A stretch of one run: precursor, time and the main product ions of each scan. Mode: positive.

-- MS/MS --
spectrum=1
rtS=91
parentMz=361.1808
Mass	Abundance
163.0746	100
105.0324	58
231.0517	12
164.0777	10
199.0608	9
140.0443	7
126.1688	7
149.0714	6
263.1979	6
141.0853	6
151.0140	6
332.2057	6
125.0169	6
106.0349	5
243.2266	5
97.0626	5
98.1133	5
195.0563	5
203.0501	5
265.0169	5
278.0450	5
344.1792	5
184.9882	5
198.0890	5

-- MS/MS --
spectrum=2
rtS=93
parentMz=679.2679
Mass	Abundance
365.1349	100
337.1042	41
366.1407	30
338.1068	14
367.1417	9
251.1154	6
533.0732	6
276.9221	5
105.0351	5
365.0718	5
517.1373	5
339.1034	4
434.8072	4
495.5839	4
556.0090	4
366.0944	4
367.9531	4
481.1078	4
603.2323	4

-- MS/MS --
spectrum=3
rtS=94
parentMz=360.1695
Mass	Abundance
163.0736	100
105.0334	20
164.0794	13
199.0548	4
157.0939	4
155.0704	3
165.0765	3
245.0158	3
161.0709	3
243.0096	3
160.0305	3
277.0215	3
162.9243	3
233.0687	3
289.1026	3
344.1054	3
177.0919	3
178.0961	3
231.0517	3
266.9624	3
291.0699	3
182.0525	3
264.0307	3
339.0750	3
125.0191	2
136.9457	2
283.9973	2
106.0318	2

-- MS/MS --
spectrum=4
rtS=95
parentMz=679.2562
Mass	Abundance
365.1350	100
337.1030	87
366.1353	24
338.1077	15
163.0703	6
361.0486	6
592.0389	6
367.1403	5
651.5524	5
480.8983	5
336.9549	5
371.8685	5
281.7034	4
359.2301	4
599.8578	4
105.0351	4
337.0169	4
339.1055	4

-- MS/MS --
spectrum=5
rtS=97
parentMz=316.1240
Mass	Abundance
149.0586	100
105.0328	34
150.0620	18
251.0715	5
106.0353	5
187.0029	4
99.0431	4
257.1978	4
268.2211	4
269.1466	4
185.1289	3
193.0789	3
245.1560	3
149.1032	3
177.0891	3
163.0742	3
221.1216	3
224.8951	3
184.9450	3
224.9965	3
285.0772	3
292.9250	3
313.0669	3

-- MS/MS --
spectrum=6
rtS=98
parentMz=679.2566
Mass	Abundance
365.1352	100
337.1041	56
366.1394	27
338.1049	23
163.0703	5
395.1406	5
373.8571	5
526.5429	5
181.1308	5
367.1396	4
587.0958	4
637.5359	4
197.0466	4
398.2411	4
449.1472	4
474.1038	4
474.5801	4
199.0975	4
306.8503	4
310.0487	4
366.1830	4
414.1236	4
559.6245	4

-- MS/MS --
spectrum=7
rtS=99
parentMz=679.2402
Mass	Abundance
365.1341	100
337.1035	63
366.1409	19
338.1062	15
367.0918	5
390.1808	5
281.0328	5
163.0755	5
241.0888	4
319.2318	4
367.1472	4
236.9302	4
420.6550	4
568.5254	4
178.9940	4

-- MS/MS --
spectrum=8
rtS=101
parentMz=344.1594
Mass	Abundance
163.0747	100
105.0331	50
164.0766	23
106.0344	8
162.9055	5
147.0483	5
176.0986	5
206.9956	5
272.1393	5
123.1235	5
165.0823	5
163.1059	5
182.8744	5
254.0351	5
285.1611	5
183.0947	4
215.0705	4
291.1990	4
311.1141	4

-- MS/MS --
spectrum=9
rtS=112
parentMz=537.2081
Mass	Abundance
337.1040	100
338.1064	40
339.1075	19
239.0713	12
365.1321	12
385.1222	11
225.1099	11
139.0360	10
272.1264	10
471.6531	10
365.6727	9
381.1933	9
153.0217	9
209.0977	9
213.1826	9
249.0627	9
335.0494	9
372.2449	9
495.1420	9
226.1199	8
265.0981	8
276.1324	8
145.0590	8
196.0769	8
203.0531	8
352.0433	8
223.0885	7
254.0321	7

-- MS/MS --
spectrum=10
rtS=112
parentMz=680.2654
Mass	Abundance
365.1351	100
337.1028	54
366.1384	24
338.1079	9
367.1359	6
612.6104	4
179.0713	4
133.0972	4
341.1764	4
592.1705	4
440.1762	4
111.0733	3
258.9642	3
314.0705	3
315.0436	3
461.0943	3
237.0804	3
346.9847	3
363.0655	3
365.8362	3
444.0095	3
457.0360	3
386.0413	3
394.3038	3
485.0499	3
339.1120	3
291.0773	2
678.3208	2

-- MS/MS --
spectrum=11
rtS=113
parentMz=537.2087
Mass	Abundance
337.1026	100
338.1117	34
225.1084	21
303.0803	12
337.1562	12
135.0424	11
143.0189	11
202.9965	10
205.0468	9
343.0629	9
414.2092	9
89.0142	9
134.0623	9
520.1444	9
98.9838	8
253.0824	8
336.8642	8
175.0713	8
267.1609	8
274.0648	8
430.4946	8
261.1058	7
226.1074	7
339.0864	7
366.1447	7
197.0720	7
223.1129	7
250.0678	7

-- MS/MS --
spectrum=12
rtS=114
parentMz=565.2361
Mass	Abundance
365.1338	100
366.1392	24
225.1086	18
260.0082	8
299.1508	7
227.0291	7
228.9804	6
291.0940	6
132.9733	6
386.9832	6
150.1018	6
346.0225	6
395.7737	6
516.0128	6
197.0217	5
224.9844	5
253.1073	5
423.1137	5
494.2487	5
562.7242	5
121.0827	5
173.1039	5
223.1070	5
237.0283	5
260.9709	5
425.9566	5
463.7247	5
542.7430	5

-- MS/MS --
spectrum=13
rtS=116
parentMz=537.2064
Mass	Abundance
337.1028	100
225.1076	22
338.1049	22
365.1364	13
291.1074	7
167.0679	6
379.6962	6
105.0331	6
498.2877	6
207.0872	6
209.0085	6
198.0583	6
417.1232	6
487.7505	6
149.0597	5
205.0210	5
399.1862	5
484.8613	5
171.1346	5
327.1664	5
339.1049	5
366.1459	5
476.5314	5
139.0406	5
319.7436	5
205.0979	5
394.1219	5
223.0964	4

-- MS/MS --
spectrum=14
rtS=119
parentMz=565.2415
Mass	Abundance
365.1364	100
366.1395	37
337.1060	16
546.8777	8
139.0410	7
510.0057	7
365.9502	7
255.1010	6
260.9965	6
137.0575	6
205.0809	6
221.1040	6
255.1233	6
341.0992	6
415.1119	6
424.2390	6
454.0741	6
221.0774	6
301.0726	6
338.1096	6
463.8703	6
531.7984	6
107.0477	5
291.0851	5
418.0335	5
516.2160	5
253.1065	5
331.1740	5

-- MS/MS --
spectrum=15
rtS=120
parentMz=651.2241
Mass	Abundance
337.1035	100
338.1070	21
291.0821	20
139.0392	14
123.0443	8
365.1342	6
339.1163	6
297.0910	5
137.0574	5
430.7418	5
608.0863	5
325.0410	5
350.0763	5
469.2122	5
105.0331	5
255.0374	5
336.1747	5
649.2764	5
161.0583	4
163.0324	4
165.0542	4
258.1520	4
301.0829	4
338.0436	4
361.1038	4
167.0683	4
183.0357	4
189.0529	4

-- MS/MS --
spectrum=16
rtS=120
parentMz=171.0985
Mass	Abundance
171.0987	100
141.0539	41
169.0479	35
131.9528	6
111.0064	5
134.0714	5
113.0876	5
125.0956	5
153.0869	5
111.0395	5
97.0626	4
109.0657	4
153.0233	4
154.0232	4
130.0844	4
158.9961	4
167.0680	4
168.8329	4
113.0474	4
132.0030	4
137.0575	4
149.0247	4
153.1349	4
125.0612	4
151.0718	4
155.0302	4
135.0793	4
144.1051	4

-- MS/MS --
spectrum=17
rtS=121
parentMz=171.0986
Mass	Abundance
171.0984	100
141.0543	18
169.0495	14
111.0077	5
109.0282	4
126.0318	3
144.1147	3
94.0350	2
151.0373	2
148.0119	2
112.0446	2
125.0925	2
130.0391	2
169.0913	2
110.0344	2
145.9583	2
96.0468	2
110.9351	2
114.0452	2
138.0438	2
139.0298	2
141.0842	2
143.0712	2
121.0520	2
123.0799	2
109.0958	2
125.0627	2
142.0602	2

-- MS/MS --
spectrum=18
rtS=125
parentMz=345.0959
Mass	Abundance
163.0753	100
105.0330	61
164.0801	35
106.0359	22
193.0491	20
123.0422	16
185.0807	16
153.0549	14
125.0583	12
165.0772	10
177.0511	8
186.1176	8
163.0425	8
91.0552	7
195.0952	7
235.0582	7
170.0569	7
137.0272	6
197.1277	6
254.1016	6
292.1259	6
119.0870	6
171.1059	6
184.0700	6
257.0639	6
294.8575	6
338.6799	6
148.0529	6

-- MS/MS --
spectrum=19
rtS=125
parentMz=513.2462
Mass	Abundance
365.1353	100
366.1379	25
337.0975	13
277.1109	10
347.1400	9
182.0875	8
289.0993	7
470.2549	7
508.2693	7
347.0141	7
356.0608	7
388.8704	7
423.8908	7
446.5389	7
448.9115	7
131.0431	7
315.0611	7
388.0279	7
214.1240	6
242.1550	6
291.0886	6
295.1290	6
325.0410	6
353.0921	6
356.0946	6
402.2148	6
110.0698	6
270.1398	6

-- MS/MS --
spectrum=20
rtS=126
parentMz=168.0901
Mass	Abundance
149.1171	100
168.0886	75
131.1068	32
150.1183	23
117.0888	18
107.0477	13
132.0566	9
113.9634	8
120.0901	8
133.0535	8
140.9838	8
110.9769	8
123.0419	8
141.0641	8
150.0920	8
109.0645	7
95.0440	7
118.9569	7
120.0327	7
118.0911	7
153.0832	7
159.0613	7
112.0455	6
133.0100	6
141.0959	6
145.0518	6
157.0542	6
111.0434	5

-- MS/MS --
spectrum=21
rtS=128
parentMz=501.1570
Mass	Abundance
501.1545	100
137.0581	23
303.1187	11
213.0779	8
285.1679	7
144.9967	6
170.9474	6
283.1637	6
297.0567	6
383.2336	6
155.0326	5
317.1785	5
105.0372	5
133.0558	5
151.0678	5
185.0826	5
366.0908	5
460.5276	5
474.2643	5
127.0883	5
181.0593	5
273.1176	5
382.7239	5
498.5584	5
203.1351	5
270.0999	5
285.1041	5
338.1167	5

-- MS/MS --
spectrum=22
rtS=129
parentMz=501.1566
Mass	Abundance
501.1584	100
137.0595	18
457.0099	7
139.0124	6
491.9524	6
492.5038	6
155.0622	6
286.0110	6
346.0812	6
383.2217	6
248.9682	5
447.6695	5
129.1008	5
165.0796	5
269.1269	5
344.1237	5
411.2238	5
243.9557	5
287.1284	5
370.0191	5
432.7244	5
432.8981	5
449.8890	5
165.0490	5
179.0046	5
182.1276	5
203.0585	5
241.1319	5

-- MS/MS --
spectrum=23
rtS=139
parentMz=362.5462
Mass	Abundance
163.0749	100
105.0310	24
164.0782	21
343.1503	16
211.0717	10
171.1073	9
345.1555	8
360.2140	8
303.0830	8
304.0927	8
351.6886	7
160.0254	7
344.1527	7
345.1298	7
175.1395	7
143.1221	6
181.0934	6
251.1263	6
213.1707	6
321.2418	6
167.0164	6
207.1008	6
221.0653	6
229.1133	6
299.0920	6
144.0787	5
258.0848	5
306.0603	5

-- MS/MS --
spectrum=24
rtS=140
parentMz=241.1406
Mass	Abundance
241.1400	100
132.1004	32
197.1275	31
239.1244	19
107.0866	17
141.0639	14
145.0516	10
222.0744	10
176.0932	9
163.1109	9
165.0870	9
169.0317	9
189.2032	9
198.1281	9
238.8773	9
206.1554	9
179.0977	8
223.1171	8
131.0839	8
203.0783	8
239.0848	8
147.1157	8
163.0678	8
180.1342	8
185.0828	8
189.0829	8
203.0386	8
97.0625	7

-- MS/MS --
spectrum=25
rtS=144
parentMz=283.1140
Mass	Abundance
283.1137	100
281.1366	43
265.1388	21
281.0962	16
181.0586	10
268.0811	10
159.1088	9
163.0718	9
125.0613	9
161.0582	9
249.1486	9
238.1466	8
247.1414	8
153.0562	8
157.1064	8
169.1248	8
209.1952	8
263.0333	8
130.0685	8
149.0561	8
219.1010	8
223.1423	8
231.0984	8
239.0525	8
143.0639	7
211.0945	7
236.0924	7
237.1107	7

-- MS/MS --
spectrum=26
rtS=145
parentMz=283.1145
Mass	Abundance
283.1133	100
265.1416	69
281.1337	55
209.0867	19
159.0876	17
209.1154	14
266.1470	12
267.0533	12
204.0343	11
227.0573	11
105.0351	11
161.9982	11
105.0718	10
145.0708	10
183.0986	10
201.0859	10
203.1407	10
207.1014	10
106.0441	10
119.0501	10
210.1280	10
249.1404	10
265.1755	10
200.0666	10
244.0707	10
117.0649	9
183.1190	9
188.0919	9

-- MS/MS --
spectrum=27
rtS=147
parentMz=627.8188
Mass	Abundance
627.8190	100
283.1496	51
284.1526	28
595.2812	12
129.1014	11
365.1363	10
366.1393	9
337.1019	9
352.1543	9
110.0704	8
480.2181	8
265.1476	8
504.2984	7
289.1375	7
369.1865	7
580.2830	7
281.1355	6
354.6928	6
313.1641	6
203.0651	6
498.2590	6
577.2814	6
308.1684	6
332.1732	6
317.1430	5
204.0770	5
460.2204	5
564.2530	5

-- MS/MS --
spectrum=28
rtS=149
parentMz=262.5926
Mass	Abundance
251.0862	100
260.0949	38
245.1342	33
247.1342	31
147.0780	30
225.1140	25
229.1338	25
235.1321	25
130.0753	24
189.0967	23
201.1367	23
111.0448	21
185.0775	21
236.0834	21
227.1069	21
147.1110	20
151.0723	20
181.1249	20
91.0514	19
107.0851	19
108.0538	19
118.9417	19
150.1042	19
242.1736	19
244.1205	19
125.0591	18
172.1165	18
175.0767	18

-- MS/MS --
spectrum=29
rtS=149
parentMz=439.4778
Mass	Abundance
439.4792	100
434.9783	40
430.4695	27
435.2256	24
435.4693	22
430.7275	22
253.0924	17
110.0703	17
129.1002	14
221.0757	11
106.0490	10
352.1599	10
263.1423	9
435.7281	8
437.2197	8
237.1341	8
413.4706	8
334.1634	8
122.0800	7
186.1243	7
325.1687	7
244.1310	7
424.2265	7
430.9772	7
199.0715	6
403.2002	6
270.1447	6
397.2343	6

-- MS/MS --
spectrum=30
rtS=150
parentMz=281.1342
Mass	Abundance
281.1339	100
265.1378	16
279.1223	15
279.0836	11
264.1643	9
189.1280	7
240.0927	7
136.9760	7
203.0643	7
247.1210	7
156.9893	6
234.9940	6
251.1219	6
124.9902	6
186.0552	6
197.1081	6
203.1096	6
123.0788	6
125.1369	6
168.0896	6
184.9855	6
193.0671	6
215.1201	6
215.1405	6
222.0242	6
247.0803	6
103.0498	5
179.0765	5

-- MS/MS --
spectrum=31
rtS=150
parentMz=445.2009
Mass	Abundance
265.1422	100
266.1446	24
247.1308	14
119.0878	12
129.1013	12
133.0603	11
132.1058	9
217.1266	8
167.1064	8
187.0735	8
379.0494	7
180.9731	7
389.1448	7
442.9122	7
158.0698	6
160.0934	6
332.8583	6
442.2639	6
111.0774	6
187.1034	6
234.0775	6
256.1212	6
334.9436	6
152.0591	6
173.1352	6
246.0377	6
274.0712	6
343.0810	6

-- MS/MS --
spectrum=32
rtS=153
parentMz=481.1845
Mass	Abundance
315.1209	100
137.0586	66
297.1105	23
122.0354	20
309.1196	20
183.1444	16
251.1219	16
285.1101	16
451.1733	16
195.0786	15
277.1158	15
151.0751	14
205.0614	14
337.1021	14
238.0608	14
286.1165	13
365.1821	11
107.0867	10
204.1185	10
282.1442	10
147.0797	9
242.0962	9
317.1170	9
344.1129	9
393.1200	9
105.0290	9
129.1005	9
146.0303	9

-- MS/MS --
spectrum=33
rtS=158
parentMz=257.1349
Mass	Abundance
257.1339	100
111.0773	12
207.1379	11
123.0772	10
163.1101	10
223.0913	8
175.1107	8
181.1214	8
241.0426	7
209.1178	6
211.0947	6
219.1336	6
155.0376	6
167.0654	6
213.0954	6
141.0594	6
155.9847	6
191.1720	6
216.0981	6
97.0607	5
135.1163	5
205.0825	5
221.1184	5
255.1582	5
100.9896	5
105.0678	5
164.1131	5
241.1291	5

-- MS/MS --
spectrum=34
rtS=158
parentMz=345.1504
Mass	Abundance
345.1515	100
163.0741	43
105.0327	29
164.0779	8
181.0497	7
185.1648	6
309.1088	6
213.1586	6
211.0747	5
97.0646	5
123.0405	3
317.0983	3
140.0435	3
103.0559	3
241.0488	3
232.1713	3
151.0679	3
154.0501	3
258.0276	3
106.0368	3
304.0917	3
305.0667	3
148.0845	2
108.0890	2
167.1111	2
209.0689	2
209.1581	2
225.0854	2

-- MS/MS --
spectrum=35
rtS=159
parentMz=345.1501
Mass	Abundance
345.1515	100
163.0750	81
105.0333	54
211.0752	36
309.1118	24
185.1629	20
164.0788	20
225.0899	11
189.0712	10
259.1401	10
245.1783	9
253.0840	9
246.1894	8
273.0880	8
291.1010	8
291.1956	8
267.1003	8
155.0737	8
183.0775	8
178.0733	7
261.0606	7
249.1004	7
223.0731	7
129.0231	6
129.0660	6
186.1637	6
212.0820	6
230.0344	6

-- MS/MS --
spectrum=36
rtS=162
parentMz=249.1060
Mass	Abundance
157.0590	100
180.0274	88
187.0742	82
158.0697	80
174.0684	71
159.0764	61
184.0483	61
144.0563	57
230.0433	57
186.0577	55
145.0644	53
107.0311	49
204.0749	49
217.0399	49
233.1016	49
233.1500	49
175.1157	47
182.0631	47
193.0538	47
222.1129	47
230.0704	47
115.0540	45
146.0734	45
164.0212	45
167.0936	45
172.0876	45
176.0811	45
183.0113	45

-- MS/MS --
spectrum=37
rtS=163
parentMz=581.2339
Mass	Abundance
365.1339	100
337.1030	31
366.1407	24
579.2072	8
283.1485	7
367.1400	7
338.1086	7
341.2053	6
267.1494	6
417.1485	6
486.9558	6
285.1140	5
461.5476	5
325.0946	5
241.1350	5
265.0998	5
521.2461	5
237.1260	5
241.0547	4
265.1417	4
321.1194	4
464.1867	4
119.0544	4
136.0722	4
185.0747	4
225.1157	4
268.1656	4
337.0097	4

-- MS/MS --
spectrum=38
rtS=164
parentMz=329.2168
Mass	Abundance
329.2171	100
149.0589	14
327.2128	9
175.1180	8
312.1946	8
105.0333	7
294.1833	7
295.1309	6
267.2210	6
259.1176	5
116.0702	5
227.0859	4
109.0991	4
158.0925	4
115.0559	4
130.0957	4
270.1652	4
237.0900	3
207.0815	3
311.2027	3
327.1377	3
285.1175	3
183.1045	3
283.2173	3
313.1830	3
110.0719	3
112.0897	3
139.0359	3

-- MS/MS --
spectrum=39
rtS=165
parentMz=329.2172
Mass	Abundance
329.2174	100
149.0580	27
175.1166	7
312.1887	6
211.0730	6
293.1728	6
155.1056	5
293.1120	5
294.1823	4
283.2171	4
267.2170	4
327.0692	3
156.1072	3
311.2027	3
108.0517	3
197.0969	3
275.1170	3
287.1251	3
269.2052	2
199.0359	2
234.0775	2
287.1934	2
120.0870	2
131.0817	2
143.0735	2
189.0938	2
207.1393	2
249.0844	2

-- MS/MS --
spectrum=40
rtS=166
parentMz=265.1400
Mass	Abundance
265.1395	100
263.1235	15
231.1362	11
247.1294	10
168.1077	9
249.1098	9
191.1031	9
167.1064	8
165.0107	8
242.1117	8
193.0457	8
230.1973	8
263.1527	7
229.1217	7
187.0545	7
105.0351	6
128.0628	6
153.0979	6
165.0542	6
206.0099	6
175.0764	6
198.0359	6
205.0823	6
207.0615	6
210.1194	6
216.9903	6
245.0750	6
258.0785	6

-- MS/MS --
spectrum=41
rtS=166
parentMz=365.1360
Mass	Abundance
365.1344	100
167.0685	20
333.1325	6
243.0952	4
301.1111	4
228.1627	3
168.0851	3
132.9893	3
275.0825	2
363.1604	2
147.0917	2
272.1720	2
279.0636	2
287.0780	2
307.1466	2
309.1219	2
320.0884	2
105.0289	2
251.0998	2
323.1404	2
333.1957	2
219.1394	2
268.2699	2
271.9556	2
273.0583	2
345.1315	2
128.0628	2
231.1001	2

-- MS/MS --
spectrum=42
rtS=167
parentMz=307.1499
Mass	Abundance
307.1494	100
181.0493	23
289.1329	18
305.1312	14
149.0941	12
265.1384	12
97.0684	11
124.1115	11
127.0378	11
305.1725	11
99.0806	10
167.0684	10
180.0808	10
179.0764	9
248.0969	9
151.1484	9
189.0883	9
223.1394	9
229.0283	9
250.0674	9
251.0965	9
257.0701	9
287.2194	9
143.1044	8
235.1036	8
268.0617	8
290.1447	8
107.0455	8

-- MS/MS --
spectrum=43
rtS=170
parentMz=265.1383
Mass	Abundance
249.1106	100
265.1402	20
250.1149	12
115.0546	9
128.0621	8
141.0670	8
219.0983	7
227.1253	5
144.0557	4
159.0821	4
155.0587	4
189.0920	4
99.0403	4
129.0666	4
187.0745	3
188.0756	3
143.0461	3
169.0706	3
91.0523	3
161.0937	3
204.0759	3
207.1059	2
173.0594	2
113.0389	2
160.0540	2
231.1005	2
245.1332	2
123.0463	2

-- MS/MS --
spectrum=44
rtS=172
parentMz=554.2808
Mass	Abundance
554.2786	100
337.1019	80
267.1536	33
137.0564	20
181.0496	15
375.1933	15
307.1500	14
268.1585	13
182.0562	13
309.1637	13
376.1404	13
164.0697	12
536.2776	12
286.0582	11
150.0944	11
411.0265	11
221.1208	11
145.0517	10
390.1259	10
406.0516	10
293.1380	10
357.1382	10
122.0317	9
210.1280	9
231.0638	9
232.1409	9
259.0984	9
265.9888	9

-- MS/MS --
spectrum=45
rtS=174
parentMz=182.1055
Mass	Abundance
163.1322	100
182.1054	46
107.0697	10
164.1348	10
154.0747	4

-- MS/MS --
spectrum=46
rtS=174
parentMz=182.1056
Mass	Abundance
163.1322	100
182.1050	47
164.1342	13
107.0695	10
154.0751	3
145.1196	3

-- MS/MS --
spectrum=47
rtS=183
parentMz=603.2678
Mass	Abundance
415.1626	100
227.0579	40
245.0699	36
209.0470	25
416.1654	24
263.0773	24
417.1683	9
433.1756	7
228.0627	5
413.1339	5
431.1379	5
324.1168	5
209.0741	5
210.0509	4
153.0209	4
171.0292	4
264.0824	4
365.1295	4
181.0479	4
167.0697	3
307.1417	3
419.1616	3
333.1340	3
246.0719	3
323.1856	3
149.0294	3
184.9260	3
152.0394	3

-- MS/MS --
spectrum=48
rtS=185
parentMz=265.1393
Mass	Abundance
265.1396	100
209.1160	65
173.0574	49
205.0855	37
115.0529	32
249.1460	32
263.1273	24
191.1076	21
109.0995	19
190.0623	19
217.0841	19
128.0598	16
249.1094	13
147.0421	13
207.1310	13
147.0796	13
117.0687	12
231.1373	12
145.0648	11
101.0575	10
197.1169	10
139.1109	9
203.1391	9
235.0921	9
156.0602	9
169.0447	9
185.1208	9
204.0620	8

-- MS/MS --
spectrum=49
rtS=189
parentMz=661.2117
Mass	Abundance
181.0494	100
301.1023	38
343.0978	37
182.0525	30
319.1194	28
149.0586	19
199.0576	18
177.0529	18
365.1859	16
153.0524	15
365.1358	15
123.0448	14
273.1121	13
270.0835	13
241.0804	12
321.1223	12
325.0856	12
351.1409	12
351.2068	11
257.0798	11
631.3667	11
119.0956	9
579.0262	9
151.0405	9
255.0723	9
513.9866	9
610.2010	9
168.0509	9

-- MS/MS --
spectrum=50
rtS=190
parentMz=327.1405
Mass	Abundance
327.1405	100
325.1981	41
325.1589	19
325.1185	16
309.1672	16
295.1903	12
235.1290	11
237.1138	11
285.2742	11
253.1390	10
191.1434	8
293.1714	8
207.1053	8
259.1736	8
312.1914	8
127.1106	8
149.0955	8
151.1194	8
294.0795	8
209.1501	7
213.0198	7
214.0250	7
233.1481	7
181.0640	7
165.1242	7
258.0816	7
153.0954	6
157.0890	6

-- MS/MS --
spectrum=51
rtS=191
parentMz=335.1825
Mass	Abundance
335.1832	100
150.0598	21
149.0582	19
333.1687	15
151.0613	10
256.0894	9
251.1250	8
256.0576	8
312.1423	7
186.0823	7
129.0705	6
145.0996	6
181.0640	6
255.9939	6
141.0238	6
137.0597	6
206.1155	6
219.1335	6
267.0794	6
316.1347	6
106.0359	6
155.0350	6
180.0756	6
183.0384	6
259.1592	6
123.1146	5
179.1483	5
180.0169	5

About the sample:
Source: Homo sapiens
MS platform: maXis
Preparation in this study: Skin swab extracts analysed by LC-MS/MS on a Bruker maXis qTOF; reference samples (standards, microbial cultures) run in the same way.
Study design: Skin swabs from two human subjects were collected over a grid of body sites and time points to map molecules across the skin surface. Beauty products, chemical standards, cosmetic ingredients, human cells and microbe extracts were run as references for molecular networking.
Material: skin swab
Dataset: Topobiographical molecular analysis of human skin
